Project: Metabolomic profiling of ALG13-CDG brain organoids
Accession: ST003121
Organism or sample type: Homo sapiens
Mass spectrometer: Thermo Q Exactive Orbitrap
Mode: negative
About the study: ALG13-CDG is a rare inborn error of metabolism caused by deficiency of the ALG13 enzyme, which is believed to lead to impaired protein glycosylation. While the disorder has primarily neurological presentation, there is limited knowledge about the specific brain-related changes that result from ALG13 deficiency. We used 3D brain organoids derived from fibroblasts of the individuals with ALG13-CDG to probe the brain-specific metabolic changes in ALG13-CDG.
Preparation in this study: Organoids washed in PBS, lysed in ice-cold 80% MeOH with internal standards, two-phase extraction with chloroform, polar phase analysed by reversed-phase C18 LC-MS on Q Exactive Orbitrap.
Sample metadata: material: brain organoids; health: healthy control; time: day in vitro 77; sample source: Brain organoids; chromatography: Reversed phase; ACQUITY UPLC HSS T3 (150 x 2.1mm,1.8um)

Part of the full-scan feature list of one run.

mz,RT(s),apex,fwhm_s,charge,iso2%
115.921,515,1.0e7,10,1,-
260.975,515,1.8e6,5,-,-
295.911,515,1.5e6,8,-,-
222.999,515,1.2e6,5,-,-
294.913,515,1.0e6,6,-,-
273.929,515,9.6e5,7,-,-
206.968,515,9.5e5,5,-,-
355.932,515,8.8e5,7,-,-
428.058,515,7.0e5,8,-,-
178.973,516,1.5e7,6,1,1
176.936,516,8.3e6,2,-,-
213.908,516,7.2e6,6,1,-
89.025,516,2.7e6,88,-,-
254.959,516,8.4e5,6,-,-
87.009,516,5.4e6,12,1,-
212.910,516,5.2e6,6,1,44
406.075,516,4.7e6,3,1,-
280.168,516,3.1e6,6,1,-
186.885,516,1.9e6,6,-,-
185.887,516,1.2e6,6,-,-
298.931,516,9.6e5,5,-,-
296.163,516,8.0e5,6,-,-
333.866,516,5.9e5,5,-,-
187.882,516,5.8e5,6,-,-
311.885,517,2.8e6,5,-,-
504.053,517,7.2e5,3,-,-
336.887,517,6.5e5,6,-,-
216.928,518,1.3e7,4,-,-
360.142,518,9.4e5,5,-,-
250.866,518,7.7e5,5,-,-
560.141,518,5.6e5,6,-,-
211.001,518,1.2e7,5,1,1
314.905,518,4.8e6,5,-,-
174.947,518,4.8e6,6,-,-
412.882,518,3.3e6,5,-,-
198.918,518,2.2e6,6,-,-
310.887,518,1.6e6,5,-,-
510.860,518,1.6e6,5,-,-
429.058,518,1.2e6,8,-,-
349.840,518,1.1e6,5,-,-
608.836,518,8.8e5,5,-,-
447.818,518,8.4e5,5,-,-
320.062,518,8.1e5,13,-,-
308.978,518,7.4e5,8,-,-
348.842,518,7.4e5,4,-,-
254.913,518,7.1e5,4,-,-
312.882,518,5.7e5,5,-,-
390.900,519,3.6e6,7,-,-
156.991,519,2.5e6,7,-,-
201.017,519,1.8e6,5,-,-
158.925,519,1.6e6,5,-,-
388.064,519,1.2e6,4,1,-
184.986,519,1.2e6,5,-,-
154.975,519,1.2e6,11,-,-
172.986,519,8.6e5,5,-,-
102.020,519,8.2e5,6,-,-
152.996,519,3.4e6,3,-,-
488.877,519,1.1e6,7,-,-
132.946,520,7.8e6,2,-,-
134.895,520,4.0e6,2,-,-
119.035,520,7.3e6,53,-,-
134.943,520,6.3e6,2,-,-
194.095,520,1.5e6,4,1,33
130.957,520,1.4e6,3,-,-
196.895,521,8.9e6,5,-,-
136.892,521,7.4e6,2,-,-
298.142,521,2.3e6,21,1,31
189.864,521,1.1e6,5,-,-
188.866,521,8.5e5,9,-,-
70.946,522,1.1e7,2,-,-
72.943,522,7.8e6,2,-,-
135.895,522,5.7e6,2,1,62
210.931,522,2.1e6,4,-,-
127.874,522,1.1e6,3,-,-
197.895,522,9.9e5,5,-,-
216.093,522,9.5e5,21,-,-
211.929,522,9.0e5,4,-,-
272.155,522,8.7e5,22,-,-
116.973,522,5.9e5,5,-,-
129.871,522,5.8e5,2,-,-
399.948,522,1.5e6,5,1,66
225.840,522,1.3e6,6,-,-
187.885,522,6.7e5,3,-,-
191.020,522,6.5e5,13,-,-
218.090,522,6.3e5,21,-,-
212.927,522,5.7e5,4,-,-
132.900,523,4.9e6,5,-,-
153.869,523,2.0e6,5,-,-
155.866,523,1.1e6,6,-,-
138.890,523,8.6e5,6,-,-
227.837,523,7.8e5,5,-,-
330.132,523,6.6e5,24,-,-
70.946,523,1.5e7,2,-,-
134.943,523,1.1e7,3,-,-
176.936,523,1.1e7,6,-,-
326.064,523,6.2e6,5,1,31
290.088,523,3.5e6,9,1,-
98.967,523,7.0e5,22,-,-
72.943,524,1.5e7,3,-,-
454.976,525,2.3e6,12,1,-
236.796,525,6.7e5,18,-,-
238.796,525,1.0e6,18,-,-
574.936,525,5.5e5,13,-,-
134.943,526,9.6e6,11,-,-
230.801,526,2.1e6,18,-,-
233.800,526,2.1e6,18,-,-
232.801,526,2.1e6,18,-,-
234.799,526,2.0e6,18,-,-
236.804,526,1.2e6,18,-,-
122.907,526,9.5e5,21,-,-
234.802,526,3.1e6,18,-,-
236.799,526,3.0e6,18,-,-
173.057,526,7.7e5,13,-,-
356.998,527,8.2e6,16,1,3
124.991,527,6.6e6,3,-,-
231.803,527,2.1e6,18,-,-
164.839,527,2.0e6,9,-,-
228.804,527,1.9e6,18,-,-
235.797,527,6.5e5,18,-,-
202.095,527,1.0e7,19,-,-
443.056,527,2.2e6,9,1,10
232.799,527,1.1e6,18,-,-
476.958,527,6.1e5,26,-,-
345.078,528,6.0e6,9,1,9
204.092,528,1.8e6,18,-,-
294.998,528,9.1e5,16,-,-
519.053,529,1.1e6,15,1,-
233.803,530,1.3e6,18,-,-
238.801,530,1.1e6,18,-,-
124.991,530,1.5e7,2,1,5
146.046,531,1.2e7,4,-,-
124.991,531,1.7e7,8,1,5
178.859,531,8.0e5,17,-,-
201.101,532,1.4e6,19,-,-
144.035,532,7.9e5,13,-,-
146.046,533,1.6e7,9,-,-
256.160,533,8.1e6,15,1,67
74.940,533,4.5e6,18,-,-
235.800,533,1.2e6,18,-,-
260.154,533,9.2e5,15,-,-
180.860,533,1.1e6,18,-,-
174.861,533,6.7e5,18,-,-
255.098,533,5.4e5,13,-,-
116.035,534,9.0e5,11,-,-
200.098,534,1.6e7,19,-,-
203.098,534,9.5e5,18,-,-
177.860,534,7.6e5,18,-,-
147.049,535,9.5e5,10,-,-
378.981,535,8.7e5,18,-,-
253.101,535,5.7e5,13,-,-
399.030,536,1.0e6,9,1,-
316.980,536,9.4e5,16,1,-
418.229,536,6.1e5,14,1,-
132.946,537,1.2e7,3,-,-
301.053,537,4.4e6,8,1,9
420.226,537,8.5e5,14,-,-
89.024,537,7.1e6,2,-,-
166.835,538,9.3e5,20,-,-
92.928,539,2.1e6,17,-,-
94.925,539,1.8e6,16,-,-
156.925,539,1.1e6,21,-,-
173.014,539,9.3e5,7,-,-
166.837,539,7.1e5,20,-,-
175.011,539,5.9e5,7,-,-
210.931,539,5.4e5,5,-,-
78.959,540,3.7e6,5,-,-
154.928,540,3.2e6,22,-,-
162.843,540,2.6e6,20,-,-
164.839,540,2.6e6,10,-,-
163.840,540,4.2e6,20,-,-
165.837,540,3.9e6,21,-,-
167.834,540,1.3e6,21,-,-
164.838,540,7.9e5,10,-,-
252.880,541,3.9e6,4,-,-
187.001,541,3.2e6,2,-,-
250.880,541,2.5e6,4,-,-
249.881,541,2.3e6,3,-,-
246.882,541,2.2e6,3,-,-
146.983,541,2.0e6,3,-,-
254.882,541,1.5e6,3,-,-
248.880,541,1.5e6,4,-,-
254.877,541,1.2e6,3,-,-
251.878,541,8.6e5,3,-,-
252.877,541,8.4e5,4,-,-
122.976,541,7.9e5,7,-,-
148.980,541,5.8e5,3,-,-
232.087,541,5.8e5,23,-,-
125.001,541,1.7e7,4,1,38
87.009,541,2.7e6,3,-,-
203.067,541,1.4e6,5,-,-
251.881,541,1.4e6,4,-,-
162.839,541,9.3e5,9,-,-
197.059,541,7.4e5,13,-,-
256.880,541,5.4e5,3,-,-
119.035,542,5.4e6,5,-,-
201.802,542,3.1e6,4,-,-
193.815,542,1.5e6,5,-,-
160.842,542,9.1e5,11,-,-
201.038,542,1.5e7,3,-,-
196.895,542,3.0e6,5,-,-
399.948,542,1.8e6,8,1,72
235.973,542,5.9e5,11,-,-
229.012,543,2.8e6,5,-,-
156.103,543,1.5e6,6,-,-
187.072,544,7.4e5,9,-,-
300.936,544,6.9e5,11,-,-
125.001,545,5.4e6,7,-,-
187.001,545,4.2e6,5,-,-
87.009,545,3.7e6,3,-,-
243.968,545,2.6e6,13,-,-
306.935,545,1.1e6,10,-,-
187.042,545,5.6e5,9,-,-
221.012,545,2.1e6,7,1,-
71.014,545,1.1e6,9,-,-
304.934,545,8.2e5,9,-,-
303.935,545,6.4e5,11,-,-
229.012,546,3.5e6,6,1,-
87.009,546,4.0e6,2,-,-
326.988,546,7.0e5,11,-,-
203.083,547,4.1e6,18,-,-
231.967,547,6.3e5,16,-,-
352.197,548,9.6e5,18,-,-
88.780,548,5.6e5,7,-,-
135.895,549,4.9e6,6,-,-
212.075,549,4.5e6,10,-,-
289.033,549,2.1e6,17,1,-
358.947,549,1.3e6,11,-,-
188.950,549,1.2e6,11,-,-
158.061,549,7.6e5,12,-,-
87.009,550,3.7e6,3,-,-
226.012,550,1.6e6,3,-,-
227.960,551,5.8e6,3,-,-
187.001,552,4.6e6,6,-,-
171.028,553,3.5e6,3,-,-
228.960,553,6.6e5,5,-,-
227.960,553,7.0e6,7,-,-
89.022,553,1.2e6,2,-,-
89.002,553,1.0e6,6,-,-
89.046,553,7.3e5,2,-,-
217.012,554,7.6e5,16,-,-
144.030,554,7.5e5,14,-,-
326.005,554,5.9e5,15,-,-
115.921,555,8.0e6,10,-,-
119.035,555,7.7e6,25,-,-
287.052,555,1.1e6,11,-,-
313.051,555,7.6e5,9,-,-
228.960,555,7.4e5,4,-,-
78.959,556,4.7e6,5,-,-
139.081,556,2.0e6,12,-,-
257.078,556,1.6e6,9,-,-
325.007,556,6.1e5,11,-,-
116.929,557,1.5e7,5,-,-
218.067,557,5.1e6,9,1,-
129.032,557,9.0e5,9,-,-
144.045,557,8.3e5,22,-,-
148.980,557,8.2e5,24,-,-
166.009,557,7.8e5,13,-,-
187.001,557,1.2e7,17,1,2
171.027,557,9.8e6,7,1,-
240.049,557,6.0e6,7,1,-
125.001,557,4.2e6,7,-,-
164.012,557,2.5e6,12,-,-
141.017,558,8.3e6,5,-,-
78.959,558,5.6e6,2,-,-
226.012,558,3.9e6,11,1,-
349.053,558,8.4e5,16,-,-
208.983,558,3.2e6,5,-,-
146.983,558,2.2e6,24,-,-
236.916,558,7.9e5,22,-,-
90.028,559,1.3e7,2,-,-
160.062,559,2.4e6,10,-,-
234.914,559,1.7e6,22,-,-
210.038,559,1.2e6,7,-,-
247.994,559,8.3e5,13,-,-
276.925,559,7.8e5,17,-,-
141.017,560,1.1e7,3,-,-
231.915,560,1.2e6,18,-,-
322.030,560,7.8e5,6,-,-
231.027,560,7.8e5,13,-,-
300.048,561,3.0e6,22,-,-
185.012,561,2.3e6,24,-,-
130.051,561,1.7e6,11,-,-
205.963,561,9.8e5,23,-,-
230.914,561,7.8e5,21,-,-
171.027,561,9.0e6,2,-,-
431.036,561,1.5e6,10,1,-
232.914,561,1.2e6,24,-,-
233.915,561,6.9e5,22,-,-
78.959,562,9.1e6,5,-,-
261.038,562,5.6e6,10,1,-
115.921,563,1.5e7,7,-,-
141.017,563,1.4e7,2,-,-
172.010,563,1.4e7,13,-,-
132.946,563,1.5e6,24,-,-
133.051,563,1.1e6,11,-,-
283.020,564,7.0e6,14,-,-
270.931,564,5.6e6,14,1,-
78.959,564,4.0e6,7,-,-
204.965,564,1.4e6,24,-,-
228.916,564,1.1e6,20,-,-
343.019,564,1.6e7,10,1,3
268.983,564,5.9e6,14,-,-
201.017,564,2.0e6,14,-,-
206.983,564,8.3e5,12,-,-
365.001,565,1.7e6,11,1,-
195.051,565,5.9e5,54,-,-
78.959,565,8.8e6,3,-,-
171.013,565,6.6e5,9,-,-
273.038,566,1.1e6,11,-,-
134.943,566,5.6e5,22,-,-
290.965,566,2.0e6,16,-,-
99.009,568,1.1e6,49,-,-
230.962,568,8.3e5,15,-,-
298.142,568,7.4e5,41,-,-
171.011,569,1.1e6,14,-,-
103.040,569,1.4e7,13,-,-
78.959,569,9.0e6,25,-,-
253.009,569,7.0e6,15,-,-
208.983,569,3.8e6,21,-,-
228.965,569,2.6e6,15,-,-
215.054,571,1.2e6,25,-,-
235.974,572,3.7e6,49,-,-
313.044,572,3.4e6,13,1,-
130.957,572,8.1e5,19,-,-
122.907,572,5.4e5,28,-,-
281.004,572,9.2e5,16,-,-
234.976,575,6.5e6,47,-,-
199.022,575,2.0e6,44,-,-
78.919,575,1.9e6,9,-,-
171.003,575,8.6e5,4,-,-
216.928,575,7.9e5,16,-,-
130.944,576,8.9e6,26,-,-
176.056,576,2.6e6,9,1,-
236.971,576,2.4e6,48,1,-
80.917,576,2.2e6,9,-,-
154.928,576,1.3e6,18,-,-
196.092,576,5.8e5,41,-,-
168.991,576,3.0e6,24,-,-
194.095,576,1.8e6,41,-,-
138.980,577,1.1e6,39,-,-
250.994,577,5.7e5,29,-,-
217.083,578,1.1e7,3,-,-
306.066,579,1.6e6,5,-,-
500.072,579,5.8e5,10,-,-
478.090,580,4.8e6,10,1,5
362.993,580,9.3e5,13,-,-
217.083,581,1.4e7,3,1,-
426.035,581,1.5e6,17,-,-
404.053,581,9.0e6,13,-,-
146.046,581,5.5e6,4,-,-
306.085,581,2.0e6,13,-,-
508.101,581,1.2e6,10,1,-
330.054,581,8.9e5,14,-,-
635.142,582,3.3e6,10,1,8
536.096,582,2.2e6,11,1,-
476.075,582,1.1e6,10,1,-
272.089,583,3.1e6,13,1,-
322.071,583,2.6e6,12,1,-
360.122,583,1.7e6,14,1,-
361.995,583,8.0e5,13,-,-
305.045,583,5.8e5,13,-,-
613.161,583,1.5e7,9,1,8
304.060,583,4.7e6,14,-,-
338.066,583,3.2e6,16,1,-
307.074,583,2.3e6,11,-,-
405.056,583,9.7e5,12,-,-
370.056,583,8.1e5,13,-,-
251.071,583,7.7e5,11,-,-
76.521,583,5.5e5,11,-,-
406.001,584,1.7e6,12,-,-
711.137,584,1.4e6,9,1,-
920.239,584,1.3e6,7,1,14
733.118,584,7.1e5,12,-,-
288.066,584,6.2e5,11,-,-
942.221,584,5.7e5,9,1,-
112.955,585,5.6e5,12,-,-
329.061,585,2.1e6,14,-,-
306.068,585,1.6e6,3,-,-
95.952,586,9.7e5,14,-,-
306.093,586,5.7e5,14,-,-
119.035,587,7.3e6,37,-,-
133.051,587,6.1e5,20,-,-
110.985,588,3.6e6,18,-,-
144.067,588,1.1e6,16,-,-
105.019,588,5.7e5,49,-,-
306.069,588,8.9e5,5,-,-
102.056,588,7.4e5,16,-,-
230.015,589,1.2e6,21,-,-
228.049,589,5.6e5,12,-,-
318.076,589,5.6e5,9,-,-
130.944,589,9.1e6,8,-,-
354.060,589,2.9e6,19,-,-
311.014,589,7.2e5,18,-,-
319.043,592,2.5e6,17,1,-
130.944,593,1.0e7,3,-,-
160.062,593,9.0e6,4,1,-
155.002,593,8.0e6,30,-,-
72.993,593,9.8e5,48,-,-
158.939,593,6.3e5,86,-,-
78.959,594,6.3e6,11,-,-
